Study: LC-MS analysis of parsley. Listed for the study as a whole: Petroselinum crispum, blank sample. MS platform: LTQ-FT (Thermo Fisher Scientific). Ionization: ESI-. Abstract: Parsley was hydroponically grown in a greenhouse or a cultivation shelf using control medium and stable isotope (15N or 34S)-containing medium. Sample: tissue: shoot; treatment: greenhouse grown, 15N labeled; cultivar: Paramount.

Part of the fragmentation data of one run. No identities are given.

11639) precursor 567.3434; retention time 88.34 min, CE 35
507.390 999
549.519 64

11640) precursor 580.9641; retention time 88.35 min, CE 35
563.307 999
562.582 271
331.121 140
518.155 135
347.255 128
380.966 109
536.407 103
520.065 102
537.420 93
280.993 93
523.355 83
534.145 81
365.306 72
545.883 65
332.079 56
350.132 55
319.050 54
561.350 52

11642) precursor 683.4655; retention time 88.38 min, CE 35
277.291 999
255.319 322
279.142 170
423.300 164
253.249 108
551.071 47
413.774 45
647.314 42
539.512 32
615.698 30
530.047 30
660.421 30

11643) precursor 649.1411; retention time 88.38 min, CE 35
605.304 999
631.544 149
586.996 88
630.719 70
256.127 70
589.389 64
621.065 49
606.987 49
612.395 47
285.356 47
587.598 43
463.789 42
368.369 41
516.758 35
339.096 33
547.319 31
591.649 31

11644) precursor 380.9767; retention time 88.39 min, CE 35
363.356 999
337.174 909
319.244 428
362.411 322
231.073 265
335.295 244
169.121 172
296.367 119
353.389 103
229.161 94
346.330 93
347.298 83
324.032 83
297.235 81
338.101 74
309.195 72
295.148 72
307.340 69

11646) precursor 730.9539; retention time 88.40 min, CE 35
280.737 999
480.916 731
331.116 481
219.163 455
325.248 425
381.198 363
279.201 353
368.874 319
514.289 319
665.256 318
712.315 284
575.399 248
630.302 235
269.042 235
713.624 219
277.213 169
653.668 156
647.029 155

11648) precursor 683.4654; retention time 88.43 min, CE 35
255.284 999
279.292 346
423.312 207
253.299 128
525.440 100
622.755 98
387.218 70
579.629 63
427.297 62
637.445 57
421.352 56
623.650 55
638.849 50
665.182 49
337.090 47
341.255 45
527.093 39
497.332 39

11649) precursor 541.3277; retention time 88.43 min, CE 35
481.290 999
523.246 122
497.546 32

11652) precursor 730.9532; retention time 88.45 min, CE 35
280.999 999
667.012 884
504.444 571
606.442 571
381.143 495
442.501 457
651.941 437
687.061 409
686.343 387
418.788 350
368.837 323
499.412 321
277.332 309
479.370 291
695.014 267
401.366 266
711.926 259
318.876 242

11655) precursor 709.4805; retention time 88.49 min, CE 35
279.278 999
447.355 135
448.414 73
692.098 48
277.299 38
666.854 34

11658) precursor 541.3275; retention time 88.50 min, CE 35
481.372 999
523.279 185
522.476 37
473.347 36
495.536 36

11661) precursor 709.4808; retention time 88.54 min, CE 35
279.228 999
280.246 383
447.368 106
691.687 53
281.124 52
448.330 40

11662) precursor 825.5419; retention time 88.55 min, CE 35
766.429 999
765.319 80
808.782 44
454.296 34

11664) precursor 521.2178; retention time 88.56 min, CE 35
235.164 999
285.193 937
502.382 590
433.242 577
503.419 450
191.155 435
477.423 290
504.450 284
209.096 253
284.237 196
476.508 151
213.163 144
313.233 144
270.131 137
175.983 133
475.225 130
505.456 123
467.205 101

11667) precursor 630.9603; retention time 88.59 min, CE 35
281.020 999
563.234 586
331.085 566
381.014 534
612.623 519
584.362 427
279.206 339
546.913 280
319.077 260
280.085 252
199.183 243
430.881 236
200.200 213
587.377 207
591.142 202
610.919 178
589.701 165
481.030 154

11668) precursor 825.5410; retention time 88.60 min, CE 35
766.464 999
765.153 65

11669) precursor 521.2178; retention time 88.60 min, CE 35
235.052 999
285.219 706
502.383 582
190.989 427
433.211 380
503.380 375
209.079 284
504.397 280
270.174 219
284.141 196
476.674 183
164.004 147
311.232 139
213.170 98
506.390 97
462.142 91
505.471 86
193.096 76

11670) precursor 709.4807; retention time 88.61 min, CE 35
279.217 999
280.298 397
448.288 115
447.115 69

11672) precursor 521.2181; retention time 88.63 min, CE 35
235.125 999
285.171 987
433.283 508
502.493 461
284.058 415
503.415 288
477.388 264
176.175 263
191.050 255
270.188 250
504.216 191
269.086 171
208.978 145
311.320 138
327.259 112
476.386 112
163.953 102
193.139 73

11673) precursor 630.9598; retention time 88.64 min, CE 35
331.053 999
381.167 648
281.021 511
612.300 343
280.206 271
563.319 248
369.185 232
584.293 199
200.117 174
585.067 173
279.315 155
613.580 144
319.049 144
447.232 134
199.246 128
557.478 127
434.472 112
527.539 108

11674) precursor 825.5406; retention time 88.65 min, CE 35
766.459 999
765.718 202

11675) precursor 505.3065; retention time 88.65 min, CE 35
307.343 999

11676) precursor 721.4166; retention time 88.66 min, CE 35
703.437 999
291.235 198
467.486 89
527.146 73
485.276 64
609.323 63
483.168 60
211.147 37
677.400 35
391.329 34
465.042 33
685.097 33
636.943 33
461.306 30

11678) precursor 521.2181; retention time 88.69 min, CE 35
235.083 999
285.237 578
191.063 360
433.366 357
284.081 302
502.450 273
270.055 268
209.032 234
176.050 221
503.473 218
477.303 173
163.994 153
505.375 118
476.325 105
213.028 102
269.115 94
311.231 91
504.296 88

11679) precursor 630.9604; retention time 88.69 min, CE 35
280.710 999
331.038 800
381.076 522
612.847 459
563.101 429
574.165 325
584.199 278
369.242 257
584.978 243
447.956 224
368.274 173
319.094 170
431.132 166
613.486 157
481.074 151
559.458 151
516.679 147
545.603 136

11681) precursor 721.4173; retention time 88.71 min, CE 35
703.449 999
255.242 157
509.317 70
485.487 65
291.315 50
391.089 42
674.814 39
677.465 35

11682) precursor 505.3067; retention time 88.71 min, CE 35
307.260 999

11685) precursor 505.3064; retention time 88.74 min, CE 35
307.382 999

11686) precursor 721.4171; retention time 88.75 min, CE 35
703.401 999
255.177 189
291.192 117
677.369 93
467.478 62
483.350 34
485.252 34
391.208 34

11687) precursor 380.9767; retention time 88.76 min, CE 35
363.430 999
337.314 401
362.406 329
119.006 293
336.411 284
339.292 184
321.264 144
230.991 136
309.157 111
239.226 107
334.837 103
292.958 102
168.894 96
295.301 95
333.283 94
268.126 83
223.230 80
319.219 75

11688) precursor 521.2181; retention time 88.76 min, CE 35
235.137 999
286.220 976
478.394 823
285.021 772
236.070 505
503.243 369
505.393 333
504.528 327
327.231 261
191.049 260
477.428 254
433.280 251
476.379 236
209.245 235
191.937 229
419.394 212
506.808 202
175.959 197

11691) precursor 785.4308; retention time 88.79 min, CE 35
454.114 999
455.083 475
775.983 265
611.702 198
725.613 188
528.125 188
703.703 176
701.302 174
704.902 174
605.429 173
436.973 162
768.196 155
682.581 142
767.502 134
590.911 117
543.219 104
518.840 100
455.686 98

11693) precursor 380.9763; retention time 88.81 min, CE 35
363.345 999
337.317 622
345.307 453
353.320 346
168.917 281
339.072 258
336.266 238
335.406 197
312.878 171
320.664 160
333.029 123
232.085 81
273.076 75
360.759 73
118.903 69
123.107 61
325.788 61
207.988 55

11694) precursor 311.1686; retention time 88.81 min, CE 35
183.002 999
184.019 865
293.131 702
267.229 296
247.227 225
265.816 70
185.073 63
268.086 60
197.065 59
283.179 50

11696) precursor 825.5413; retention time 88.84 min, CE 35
765.411 999

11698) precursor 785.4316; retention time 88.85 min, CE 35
455.027 999
454.128 584
749.345 460
751.487 407
766.378 394
767.497 358
741.349 331
609.203 306
722.694 258
517.351 239
740.717 204
669.547 204
707.542 184
665.478 180
622.968 171
745.152 170
684.888 165
437.406 158

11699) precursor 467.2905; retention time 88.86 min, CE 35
269.301 999
449.325 685
450.412 146
405.400 39

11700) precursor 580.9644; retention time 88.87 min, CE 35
562.509 999
330.776 297
563.682 290
319.126 215
280.931 190
381.017 178
519.851 153
521.013 136
188.846 130
544.335 130
502.042 124
522.677 109
349.651 98
535.293 97
341.076 79
518.749 76
381.732 73
521.622 71

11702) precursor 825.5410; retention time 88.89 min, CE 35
765.443 999

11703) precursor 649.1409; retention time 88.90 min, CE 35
605.081 999
630.463 142
613.265 83
631.456 75
473.199 74
594.760 70
565.003 68
585.189 61
267.251 59
615.123 48
464.406 48
602.450 47
303.970 44
257.013 42
449.372 40
519.427 38
599.344 35
603.191 35

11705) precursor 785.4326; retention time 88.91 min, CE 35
455.260 999
454.242 400
509.505 320
749.289 209
485.284 208
739.238 205
713.390 155
709.560 150
595.431 139
687.477 125
678.083 116
311.729 105
725.444 103
293.811 101
712.521 97
621.455 95
555.459 90
727.502 82

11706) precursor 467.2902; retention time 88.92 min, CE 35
449.338 999
450.277 281
197.104 39

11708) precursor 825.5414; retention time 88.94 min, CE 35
765.426 999

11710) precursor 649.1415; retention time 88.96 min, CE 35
605.180 999
630.686 98
519.814 59
325.281 51
533.431 50
620.873 49
607.598 44
631.455 43
581.233 42
355.161 38
395.211 37
547.791 30
602.673 30

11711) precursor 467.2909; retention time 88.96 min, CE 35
269.339 999
449.321 521
450.301 101
405.447 40

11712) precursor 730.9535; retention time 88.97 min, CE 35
494.430 999
281.041 915
712.546 867
667.864 748
269.170 556
643.562 478
384.162 360
481.006 359
222.906 351
656.601 347
381.231 328
419.100 323
673.715 321
694.486 299
585.508 297
663.275 295
314.995 273
695.642 257

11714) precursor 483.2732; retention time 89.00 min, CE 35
255.232 999
153.030 83
391.239 37
227.034 31

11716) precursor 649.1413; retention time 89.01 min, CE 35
605.068 999
602.661 65
573.477 61
517.144 52
630.306 49
593.862 42
577.462 41
603.567 38
587.879 34
548.551 32
465.246 32
413.194 31
293.289 30
579.313 30

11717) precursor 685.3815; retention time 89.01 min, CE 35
277.216 999
638.896 845
278.339 565
279.271 344
667.211 343
249.311 299
535.255 146
627.420 119
253.182 100
621.566 93
424.419 92
655.060 88
639.559 84
254.251 79
423.426 78
395.386 78
491.787 63
420.957 56

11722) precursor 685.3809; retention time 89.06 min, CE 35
639.152 999
277.267 484
278.345 480
638.424 212
249.296 183
407.370 165
256.301 158
626.104 127
255.242 123
279.229 101
484.934 93
254.175 92
667.186 90
642.924 76
647.609 61
423.366 59
424.451 56
339.415 56

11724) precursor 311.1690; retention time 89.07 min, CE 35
182.928 999
184.021 728
293.212 451
267.326 312
249.100 187
295.293 56
253.282 55
269.280 53
197.021 37
227.226 32
291.019 31

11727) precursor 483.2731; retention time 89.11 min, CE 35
255.223 999
226.982 59
465.492 49
153.015 49
391.281 40

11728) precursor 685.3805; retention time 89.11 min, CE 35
639.143 999
278.339 363
249.221 286
277.330 280
279.350 243
255.322 178
621.230 128
625.601 103
256.320 100
485.229 95
638.364 94
406.691 83
253.169 66
610.552 66
640.995 60
667.483 57
407.349 57
649.254 55

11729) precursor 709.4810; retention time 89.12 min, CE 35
279.221 999
280.307 382
447.386 117
692.033 56
448.303 37
281.298 35

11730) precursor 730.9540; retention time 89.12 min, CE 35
713.562 999
381.105 491
684.446 359
443.105 350
628.400 306
687.423 301
413.414 296
480.972 288
640.817 278
283.120 264
359.340 251
281.181 215
479.366 212
430.914 193
609.271 182
695.159 182
377.317 166
691.151 155

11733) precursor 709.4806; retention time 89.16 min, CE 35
279.226 999
280.291 383
448.343 124
447.346 60
692.445 39
664.472 34
666.175 32

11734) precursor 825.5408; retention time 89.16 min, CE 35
766.513 999
765.819 70
780.535 52

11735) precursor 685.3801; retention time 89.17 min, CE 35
640.215 999
649.540 235
639.566 217
524.221 206
650.453 170
668.576 166
279.184 157
249.051 130
426.399 110
453.353 83
552.199 80
532.456 73
278.300 72
425.327 71
446.452 71
407.121 69
485.026 66
667.886 65

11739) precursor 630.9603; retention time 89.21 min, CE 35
281.260 999
381.036 822
431.022 707
331.012 537
613.130 527
218.932 505
586.409 427
563.337 422
584.893 407
319.193 337
200.220 272
448.088 257
598.279 200
278.908 195
544.140 194
532.224 191
442.654 189
612.165 182

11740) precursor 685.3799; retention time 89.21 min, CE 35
640.166 999
279.243 124
278.048 103
638.910 103
408.074 99
407.129 98
581.151 91
416.037 82
650.297 72
486.255 72
280.227 68
668.464 56
434.802 53
671.123 49
338.386 46
485.331 45
664.469 42
652.566 41
